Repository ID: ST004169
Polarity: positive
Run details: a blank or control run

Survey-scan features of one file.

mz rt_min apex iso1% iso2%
135.1169 11.48 8.4e3 - -
181.0396 11.51 1.5e4 - -
137.0589 11.51 1.1e4 - -
241.1430 11.51 9.2e3 - -
143.1066 11.51 8.3e3 - -
190.0498 11.55 1.5e4 - -
235.1368 11.55 1.2e4 - -
286.1645 11.58 1.3e4 - -
122.0602 11.58 1.3e4 - -
210.1698 11.58 1.2e4 - -
239.1273 11.58 1.1e4 - -
110.0352 11.58 9.3e3 - -
274.2008 11.58 9.1e3 - -
314.1462 11.61 1.1e4 - -
227.2115 11.61 1.1e4 - -
166.1226 11.61 1.1e4 - -
98.0604 11.61 1.1e4 - -
191.1277 11.61 1.0e4 - -
141.0508 11.65 4.7e4 - -
246.1333 11.65 1.6e4 - -
85.0402 11.65 1.5e4 - -
123.0367 11.65 1.5e4 - -
167.1007 11.65 1.2e4 - -
268.9925 11.65 1.1e4 - -
117.0698 11.65 9.7e3 - -
190.1436 11.65 8.7e3 - -
118.0908 11.68 2.3e4 - -
133.0988 11.68 1.9e4 - -
89.0602 11.68 1.5e4 - -
242.0781 11.68 1.2e4 - -
179.1065 11.71 1.3e4 - -
185.0920 11.71 1.1e4 - -
206.1022 11.71 1.1e4 - -
290.9745 11.71 1.1e4 - -
166.9800 11.71 1.1e4 - -
316.1748 11.71 9.4e3 - -
118.0825 11.74 2.9e4 - -
371.0288 11.74 1.3e4 - -
215.0942 11.74 1.2e4 - -
260.1853 11.77 1.0e4 - -
162.1124 11.77 9.5e3 - -
152.0998 11.81 1.1e4 - -
134.0964 11.81 1.1e4 - -
201.1233 11.81 1.1e4 - -
149.0597 11.81 1.0e4 - -
120.9724 11.84 1.6e4 - -
253.1794 11.84 1.1e4 - -
204.1228 11.87 1.1e4 - -
170.9972 11.87 1.0e4 - -
139.0752 11.94 3.3e4 - -
94.0530 11.94 1.1e4 - -
124.0413 11.98 4.0e4 - -
118.0909 11.98 2.6e4 - -
124.0969 11.98 1.7e4 - -
133.0991 11.98 1.3e4 - -
222.9500 11.98 1.1e4 - -
151.0324 11.98 1.1e4 - -
252.1437 11.98 9.3e3 - -
138.0297 12.01 2.8e4 - -
180.1593 12.01 1.2e4 - -
107.0706 12.01 1.1e4 - -
224.9081 12.01 1.1e4 - -
208.1541 12.01 1.0e4 - -
142.9480 12.01 9.3e3 - -
118.0830 12.04 2.7e4 - -
149.1284 12.04 1.0e4 - -
286.2371 12.04 8.4e3 - -
132.0807 12.08 1.5e4 - -
125.0822 12.08 1.4e4 - -
139.0946 12.08 1.3e4 - -
344.2271 12.08 1.3e4 - -
149.0840 12.08 1.3e4 - -
108.0685 12.08 1.1e4 - -
199.1075 12.08 1.0e4 - -
226.1436 12.08 8.9e3 - -
197.1171 12.11 1.3e4 - -
100.0509 12.11 1.0e4 - -
164.1433 12.11 9.6e3 - -
198.1123 12.14 1.7e4 - -
211.0104 12.14 1.2e4 - -
385.0896 12.14 1.2e4 - -
227.1387 12.14 1.1e4 - -
162.0913 12.14 8.9e3 - -
238.1799 12.14 7.7e3 - -
123.0807 12.18 5.4e4 - -
164.9705 12.18 1.7e4 - -
212.1054 12.18 1.7e4 - -
137.0590 12.18 1.2e4 - -
199.0963 12.18 1.2e4 - -
126.1278 12.18 9.6e3 - -
118.1228 12.21 7.2e4 - -
133.0859 12.21 1.8e4 - -
196.9947 12.21 1.6e4 - -
197.0083 12.21 1.3e4 - -
221.1261 12.21 1.2e4 - -
537.1649 12.21 1.1e4 - -
251.1540 12.21 1.0e4 - -
240.1437 12.21 9.7e3 - -
150.0771 12.21 9.4e3 - -
201.1120 12.21 9.0e3 - -
256.1539 12.24 1.5e4 - -
130.0612 12.24 1.3e4 - -
97.0652 12.24 1.2e4 - -
215.0941 12.24 8.2e3 - -
165.0621 12.27 2.0e4 - -
163.1228 12.27 1.5e4 - -
285.1804 12.27 1.5e4 - -
98.0604 12.27 1.1e4 - -
230.9161 12.27 1.1e4 - -
206.1394 12.27 8.5e3 - -
162.0760 12.31 1.1e4 - -
228.1591 12.34 1.6e4 - -
114.0552 12.34 1.4e4 - -
127.0754 12.34 1.4e4 - -
137.0458 12.34 1.2e4 - -
272.1852 12.34 1.1e4 - -
181.0394 12.34 1.1e4 - -
124.0394 12.34 9.0e3 - -
138.0297 12.38 2.8e4 - -
267.1586 12.38 1.2e4 - -
185.0920 12.38 1.2e4 - -
176.1392 12.41 2.0e4 - -
338.3409 12.41 1.3e4 - -
154.0973 12.41 1.2e4 - -
209.1534 12.41 9.7e3 - -
204.1229 12.41 8.8e3 - -
124.0411 12.44 4.5e4 - -
193.1222 12.44 1.2e4 - -
123.0367 12.44 9.7e3 - -
208.1330 12.44 8.3e3 - -
222.1486 12.47 1.1e4 - -
253.1794 12.47 1.1e4 - -
142.9481 12.47 9.3e3 - -
134.0964 12.51 1.3e4 - -
210.1122 12.51 8.4e3 - -
139.0752 12.54 3.5e4 - -
144.0655 12.54 1.9e4 - -
184.1331 12.54 1.8e4 - -
158.0963 12.54 1.4e4 - -
268.9927 12.54 1.1e4 - -
191.1640 12.54 7.9e3 - -
212.1642 12.58 1.5e4 - -
126.0744 12.58 1.1e4 - -
235.0802 12.58 1.1e4 - -
119.0605 12.58 1.0e4 - -
238.1798 12.58 1.0e4 - -
149.0596 12.58 8.6e3 - -
255.1586 12.58 8.4e3 - -
290.2685 12.61 1.4e4 - -
119.0851 12.61 1.1e4 - -
210.9297 12.61 1.0e4 - -
161.0920 12.61 9.6e3 - -
123.0807 12.64 7.1e4 - -
118.0821 12.64 2.9e4 - -
227.1387 12.64 1.4e4 - -
142.0974 12.64 1.3e4 - -
419.3148 12.64 1.1e4 - -
142.0610 12.67 1.3e4 - -
109.0651 12.67 1.2e4 - -
98.0604 12.67 1.2e4 - -
248.1695 12.67 1.1e4 - -
274.2007 12.67 1.0e4 - -
180.9815 12.70 3.2e4 - -
212.0860 12.70 1.7e4 - -
272.1489 12.70 1.5e4 - -
190.1436 12.70 1.5e4 - -
358.2005 12.70 1.3e4 - -
119.0397 12.70 1.2e4 - -
168.1130 12.70 1.1e4 - -
170.9972 12.70 1.0e4 - -
154.0493 12.70 8.9e3 - -
158.9860 12.74 2.8e4 - -
212.0237 12.74 1.9e4 - -
179.1065 12.74 1.6e4 - -
181.0395 12.74 1.2e4 - -
139.0947 12.74 1.1e4 - -
260.1850 12.74 7.4e3 - -
138.0297 12.77 3.0e4 - -
200.1473 12.77 1.9e4 - -
225.0516 12.77 1.2e4 - -
185.0129 12.77 1.0e4 - -
125.0822 12.80 1.2e4 - -
101.1158 12.80 1.1e4 - -
183.1377 12.80 1.0e4 - -
155.0474 12.84 1.8e4 - -
371.0285 12.84 1.1e4 - -
150.0772 12.87 1.3e4 - -
212.0841 12.91 1.7e4 - -
239.1273 12.91 1.4e4 - -
215.0941 12.91 1.3e4 - -
260.1489 12.94 1.5e4 - -
130.0611 12.94 1.3e4 - -
291.0678 12.94 1.3e4 - -
241.1429 12.94 1.0e4 - -
537.1652 12.94 9.3e3 - -
143.0484 12.94 8.9e3 - -
118.0824 12.97 3.4e4 - -
251.1538 12.97 1.1e4 - -
286.1646 12.97 8.8e3 - -
157.0857 12.97 7.9e3 - -
